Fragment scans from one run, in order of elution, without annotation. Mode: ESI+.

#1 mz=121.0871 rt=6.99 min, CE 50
top: 74.0784
mid: 121.0870
low: 104.0571

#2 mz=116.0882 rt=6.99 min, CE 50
top: 70.0650

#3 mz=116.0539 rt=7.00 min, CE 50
top: 70.0650

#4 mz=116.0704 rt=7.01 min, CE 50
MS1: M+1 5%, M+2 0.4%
top: 70.0650
high: 116.0705

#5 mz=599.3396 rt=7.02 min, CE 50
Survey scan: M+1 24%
top: 70.0650 / 228.4267
high: 213.1241 / 228.3954
mid: 67.2072 / 76.6012 / 90.6602 / 116.0705

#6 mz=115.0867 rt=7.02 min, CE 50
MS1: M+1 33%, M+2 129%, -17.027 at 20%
top: 70.0650

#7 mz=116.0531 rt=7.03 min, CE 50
top: 70.0650

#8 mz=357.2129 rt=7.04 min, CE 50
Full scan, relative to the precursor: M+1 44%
top: 70.0650 / 84.0807
high: 72.0807 / 129.1025 / 130.0861 / 147.1131 / 183.1132
mid: 84.0446 / 141.1022 / 357.2141

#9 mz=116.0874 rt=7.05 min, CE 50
top: 70.0650

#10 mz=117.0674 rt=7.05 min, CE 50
top: 71.0683
high: 70.0650

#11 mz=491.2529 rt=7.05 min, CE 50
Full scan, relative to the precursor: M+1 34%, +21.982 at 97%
top: 70.0652 / 154.0197 / 249.1056 / 384.6731

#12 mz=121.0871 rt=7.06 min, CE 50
top: 74.0785
high: 121.0851
mid: 104.0573
low: 91.0545 / 94.0735

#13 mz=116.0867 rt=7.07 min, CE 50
top: 70.0650

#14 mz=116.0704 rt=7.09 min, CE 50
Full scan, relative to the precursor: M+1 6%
top: 70.0650
high: 116.0705

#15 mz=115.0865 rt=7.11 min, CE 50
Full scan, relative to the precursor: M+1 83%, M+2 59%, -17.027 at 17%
top: 70.0650
low: 115.0866

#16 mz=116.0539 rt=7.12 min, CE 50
top: 70.0650

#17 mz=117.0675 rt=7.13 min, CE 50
top: 71.0683
high: 70.0651

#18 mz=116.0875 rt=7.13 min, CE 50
top: 70.0650

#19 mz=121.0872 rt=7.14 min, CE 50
top: 74.0785
high: 121.0845
mid: 104.0574
low: 56.0494 / 93.0699 / 94.0732

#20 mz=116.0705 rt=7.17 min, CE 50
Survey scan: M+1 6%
top: 70.0650
high: 116.0705

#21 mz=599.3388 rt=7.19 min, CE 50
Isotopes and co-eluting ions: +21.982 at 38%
top: 70.0651
high: 97.9179 / 111.0242 / 177.9048 / 229.7705 / 255.0124

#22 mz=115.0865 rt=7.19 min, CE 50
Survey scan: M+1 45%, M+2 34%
top: 70.0650
low: 115.0864

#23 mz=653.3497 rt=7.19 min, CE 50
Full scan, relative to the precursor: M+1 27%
top: 228.4242
high: 70.0650 / 228.3759
mid: 77.0317 / 78.0061 / 100.6599 / 100.7762 / 153.4117 / 221.4265 / 228.4870

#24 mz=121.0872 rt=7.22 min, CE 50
top: 74.0785 / 121.0845
high: 104.0576
mid: 103.0543
low: 43.0111 / 63.9734 / 77.1042 / 91.0543 / 93.0697 / 94.0735

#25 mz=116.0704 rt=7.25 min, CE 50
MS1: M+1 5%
top: 70.0650
high: 116.0705

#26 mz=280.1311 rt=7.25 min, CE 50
top: 70.0650
high: 71.0683

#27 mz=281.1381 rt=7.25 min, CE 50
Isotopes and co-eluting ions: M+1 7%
top: 70.0650
high: 71.0683
mid: 72.0718
low: 95.0603

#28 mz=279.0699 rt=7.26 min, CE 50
top: 70.0650

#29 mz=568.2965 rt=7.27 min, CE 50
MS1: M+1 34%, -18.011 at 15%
top: 70.0651 / 228.4310
high: 228.3995
mid: 114.3835 / 155.0830 / 218.8548 / 224.5053

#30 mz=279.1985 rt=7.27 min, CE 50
top: 70.0650

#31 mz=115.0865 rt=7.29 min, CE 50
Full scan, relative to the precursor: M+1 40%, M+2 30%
top: 70.0650
low: 115.0865

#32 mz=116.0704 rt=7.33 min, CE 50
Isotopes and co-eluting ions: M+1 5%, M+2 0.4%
top: 70.0650
high: 116.0705

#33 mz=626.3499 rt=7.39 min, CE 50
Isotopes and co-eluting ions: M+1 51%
top: 70.0650 / 228.4239
mid: 96.1437 / 104.6562 / 145.3490 / 150.7318 / 213.1234

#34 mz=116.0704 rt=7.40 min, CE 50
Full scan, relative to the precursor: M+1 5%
top: 70.0650
high: 116.0705

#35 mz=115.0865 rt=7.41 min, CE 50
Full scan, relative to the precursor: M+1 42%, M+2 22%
top: 70.0650
mid: 115.0861

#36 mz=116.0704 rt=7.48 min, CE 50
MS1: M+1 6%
top: 70.0650
high: 116.0705

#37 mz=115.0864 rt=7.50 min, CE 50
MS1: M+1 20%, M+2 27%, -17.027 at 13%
top: 70.0650
low: 115.0868

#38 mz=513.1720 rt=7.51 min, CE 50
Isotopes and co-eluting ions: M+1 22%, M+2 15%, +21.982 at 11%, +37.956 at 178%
top: 295.0450
high: 225.2040 / 239.9344 / 287.9376

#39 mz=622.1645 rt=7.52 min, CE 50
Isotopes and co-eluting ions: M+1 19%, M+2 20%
top: 366.0831
mid: 295.0466 / 322.0569
low: 74.9147 / 125.0686 / 589.5626

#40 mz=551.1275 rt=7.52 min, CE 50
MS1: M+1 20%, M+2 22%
top: 295.0457
mid: 193.9983 / 251.0199

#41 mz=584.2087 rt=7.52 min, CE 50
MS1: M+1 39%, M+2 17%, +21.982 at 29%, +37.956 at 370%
top: 69.0717 / 70.0654 / 77.0223 / 79.9518 / 153.9921 / 555.1978

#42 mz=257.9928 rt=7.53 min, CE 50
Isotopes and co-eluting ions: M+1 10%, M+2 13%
top: 70.0650 / 71.0685
high: 248.2598 / 257.9940

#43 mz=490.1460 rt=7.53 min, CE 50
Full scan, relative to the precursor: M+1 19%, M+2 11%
top: 228.4328 / 490.1456
high: 228.4009
mid: 56.4339 / 76.2100 / 108.3708 / 191.6569 / 245.9979 / 263.0204 / 265.3541

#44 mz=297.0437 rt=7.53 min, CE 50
top: 120.0806 / 121.0844
high: 122.0872 / 273.6981

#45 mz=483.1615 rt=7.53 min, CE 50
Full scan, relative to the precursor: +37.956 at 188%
top: 228.4170
mid: 110.0707 / 122.8362 / 241.1156

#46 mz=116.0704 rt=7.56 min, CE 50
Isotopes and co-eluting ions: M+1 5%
top: 70.0650
high: 116.0704

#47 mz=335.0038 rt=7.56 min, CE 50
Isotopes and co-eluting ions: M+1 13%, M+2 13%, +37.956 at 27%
top: 228.4085
high: 205.9621
mid: 51.1942 / 87.9825 / 119.5237 / 129.7854 / 171.6006 / 210.8020

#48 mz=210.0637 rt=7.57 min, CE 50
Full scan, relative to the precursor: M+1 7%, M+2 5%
top: 48.2870 / 50.7635 / 58.6540 / 74.2259 / 188.0701

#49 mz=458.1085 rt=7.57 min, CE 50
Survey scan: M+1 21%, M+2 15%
top: 84.0808 / 243.9164 / 414.0832 / 458.1113
high: 70.0654 / 86.0966 / 292.1867

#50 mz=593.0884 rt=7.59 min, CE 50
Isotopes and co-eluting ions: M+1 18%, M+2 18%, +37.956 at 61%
top: 228.4057
high: 228.4379
mid: 114.9231 / 180.4851 / 286.7667 / 319.7993

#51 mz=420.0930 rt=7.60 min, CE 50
top: 228.4232
high: 54.7871 / 84.9416 / 103.4062 / 320.2792 / 349.6965

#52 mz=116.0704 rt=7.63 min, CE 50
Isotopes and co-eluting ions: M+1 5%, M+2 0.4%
top: 70.0651
high: 116.0706

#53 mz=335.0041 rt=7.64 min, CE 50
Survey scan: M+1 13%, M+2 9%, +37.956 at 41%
top: 228.4287
high: 228.3977
mid: 63.4429 / 229.3622 / 314.3082

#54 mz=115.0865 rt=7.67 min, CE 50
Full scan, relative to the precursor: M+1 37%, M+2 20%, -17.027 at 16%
top: 70.0650
mid: 115.0865
low: 97.0757

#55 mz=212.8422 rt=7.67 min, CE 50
top: 70.0650
mid: 116.0706

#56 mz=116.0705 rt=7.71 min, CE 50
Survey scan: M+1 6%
top: 70.0650
high: 116.0705

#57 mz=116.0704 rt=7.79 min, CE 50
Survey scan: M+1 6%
top: 70.0650
high: 116.0705

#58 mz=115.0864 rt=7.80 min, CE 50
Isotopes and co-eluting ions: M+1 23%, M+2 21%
top: 70.0650
mid: 115.0861
low: 97.0763

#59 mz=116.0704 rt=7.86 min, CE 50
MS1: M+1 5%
top: 70.0650
high: 116.0705

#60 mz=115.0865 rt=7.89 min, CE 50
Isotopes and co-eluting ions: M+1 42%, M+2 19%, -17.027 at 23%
top: 70.0650
mid: 115.0866

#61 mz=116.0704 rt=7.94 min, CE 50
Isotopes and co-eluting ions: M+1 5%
top: 70.0650
high: 116.0705

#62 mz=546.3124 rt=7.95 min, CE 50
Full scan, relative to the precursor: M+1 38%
top: 70.0652 / 86.0962 / 153.1110 / 222.8781
high: 401.0028

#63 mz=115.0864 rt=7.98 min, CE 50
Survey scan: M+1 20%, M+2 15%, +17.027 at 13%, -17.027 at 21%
top: 70.0650
mid: 55.0542 / 115.0865
low: 97.0760 / 98.0601

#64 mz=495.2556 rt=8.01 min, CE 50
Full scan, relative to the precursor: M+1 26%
top: 70.0650
high: 127.0864 / 155.0815
mid: 265.2653

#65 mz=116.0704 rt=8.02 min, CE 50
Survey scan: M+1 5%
top: 70.0650
high: 116.0705

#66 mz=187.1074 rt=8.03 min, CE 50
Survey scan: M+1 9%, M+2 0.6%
top: 70.0650
low: 187.1078

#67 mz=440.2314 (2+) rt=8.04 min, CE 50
top: 228.4169
mid: 105.1994 / 127.0866 / 187.1083 / 707.6775

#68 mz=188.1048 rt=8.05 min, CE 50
top: 70.0650 / 71.0683

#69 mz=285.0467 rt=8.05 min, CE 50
top: 228.4173
mid: 70.0651 / 140.1426 / 206.9557

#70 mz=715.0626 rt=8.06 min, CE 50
top: 228.4035 / 228.4368
mid: 78.7280 / 81.2300 / 254.6387 / 304.7247 / 567.5698

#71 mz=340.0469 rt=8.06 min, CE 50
top: 70.0652 / 71.0902 / 223.1559 / 310.9918

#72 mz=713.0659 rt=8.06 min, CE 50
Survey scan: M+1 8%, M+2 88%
top: 228.4052
high: 228.4375
mid: 131.3629 / 163.1962 / 197.2435 / 697.1392

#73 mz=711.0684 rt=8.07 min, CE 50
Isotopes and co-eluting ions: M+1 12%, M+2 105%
top: 228.4269
mid: 83.1784 / 172.6928 / 256.4398

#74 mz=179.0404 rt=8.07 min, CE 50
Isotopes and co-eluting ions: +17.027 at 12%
top: 41.9312 / 59.5286 / 146.1476

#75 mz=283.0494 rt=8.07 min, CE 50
top: 228.4171
mid: 53.6217 / 55.0312 / 90.6118 / 97.7192 / 111.9461 / 147.6266 / 165.7460 / 208.3052 / 235.8306

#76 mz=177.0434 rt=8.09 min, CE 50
top: 41.1309 / 54.0760

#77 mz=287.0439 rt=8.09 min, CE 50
top: 228.4110
high: 51.7921 / 108.9683 / 142.0853 / 175.4776
mid: 75.7995

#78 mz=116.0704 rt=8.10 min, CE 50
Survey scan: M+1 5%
top: 70.0650
high: 116.0705

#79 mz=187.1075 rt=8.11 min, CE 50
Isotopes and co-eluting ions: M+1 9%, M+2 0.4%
top: 70.0650
low: 187.1074

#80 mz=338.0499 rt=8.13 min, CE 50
top: 228.4072 / 228.4335
high: 51.1964 / 51.2146 / 55.2572 / 65.4580 / 132.7480

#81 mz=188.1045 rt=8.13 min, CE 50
top: 70.0650 / 71.0683

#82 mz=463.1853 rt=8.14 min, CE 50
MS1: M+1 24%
top: 60.0619 / 70.0650 / 80.9619 / 226.7904 / 461.4612

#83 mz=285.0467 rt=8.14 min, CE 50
top: 228.4285
high: 228.3964
mid: 72.9208 / 74.2683 / 88.4819 / 178.5785 / 189.1778

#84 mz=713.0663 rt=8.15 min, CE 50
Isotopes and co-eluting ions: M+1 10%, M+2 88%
top: 305.0028 / 353.0630 / 439.1285 / 584.5302

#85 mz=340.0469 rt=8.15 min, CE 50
top: 228.4250
high: 110.0711
mid: 52.7617 / 81.3341 / 126.8111 / 170.4751 / 228.3937

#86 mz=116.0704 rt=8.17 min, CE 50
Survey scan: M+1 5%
top: 70.0650
high: 116.0705

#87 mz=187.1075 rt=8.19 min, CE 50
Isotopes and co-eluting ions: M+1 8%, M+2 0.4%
top: 70.0650
low: 187.1074

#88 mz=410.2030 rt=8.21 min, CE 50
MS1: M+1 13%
top: 95.0607 / 110.0712 / 112.1118 / 136.0867 / 249.1701

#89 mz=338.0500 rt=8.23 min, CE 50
top: 52.8386 / 55.8287 / 71.1696 / 77.3156 / 187.5822 / 228.4256 / 228.4480
high: 228.3672

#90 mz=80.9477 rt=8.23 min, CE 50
top: 80.9477
low: 40.0277 / 42.5605 / 56.1144

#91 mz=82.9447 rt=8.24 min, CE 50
top: 82.9447
low: 43.4072

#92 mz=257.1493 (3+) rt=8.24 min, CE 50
top: 98.0597 / 98.0962 / 228.4278
mid: 80.9477 / 162.3582 / 228.6675 / 239.6682 / 252.4142 / 254.7956 / 263.2858

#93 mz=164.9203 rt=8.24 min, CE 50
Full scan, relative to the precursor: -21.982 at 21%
top: 95.0492 / 119.0491 / 123.0437
high: 164.9204
mid: 99.0000

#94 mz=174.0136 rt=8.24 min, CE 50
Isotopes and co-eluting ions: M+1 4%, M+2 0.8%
top: 174.0132
mid: 42.7050 / 50.6345 / 53.7047

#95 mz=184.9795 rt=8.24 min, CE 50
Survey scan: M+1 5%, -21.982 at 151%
top: 62.9816 / 184.9800
mid: 81.6485 / 94.5656 / 95.3616 / 101.3846 / 103.6319 / 103.6914 / 104.3703 / 113.9374

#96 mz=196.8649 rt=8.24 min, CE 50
top: 70.0651 / 80.9480 / 98.0601 / 113.0627
high: 134.9775 / 142.9558 / 179.0959

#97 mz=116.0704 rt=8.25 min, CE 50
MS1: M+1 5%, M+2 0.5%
top: 70.0650
mid: 116.0705

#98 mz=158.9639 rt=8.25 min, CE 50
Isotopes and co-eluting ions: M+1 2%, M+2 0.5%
top: 90.9765

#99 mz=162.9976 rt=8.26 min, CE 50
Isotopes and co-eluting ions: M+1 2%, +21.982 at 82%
top: 62.9816
mid: 63.1111 / 71.8360 / 77.1724 / 121.0342 / 162.9982

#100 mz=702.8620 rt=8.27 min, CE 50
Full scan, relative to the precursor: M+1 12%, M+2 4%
top: 90.9765 / 226.9513
high: 158.9639

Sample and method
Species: Escherichia coli
Instrument: Thermo Orbitrap Exploris 240
This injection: treatment: untreated growth control; strain: clinical isolate; material: culture supernatant; time: 2 h
Dataset: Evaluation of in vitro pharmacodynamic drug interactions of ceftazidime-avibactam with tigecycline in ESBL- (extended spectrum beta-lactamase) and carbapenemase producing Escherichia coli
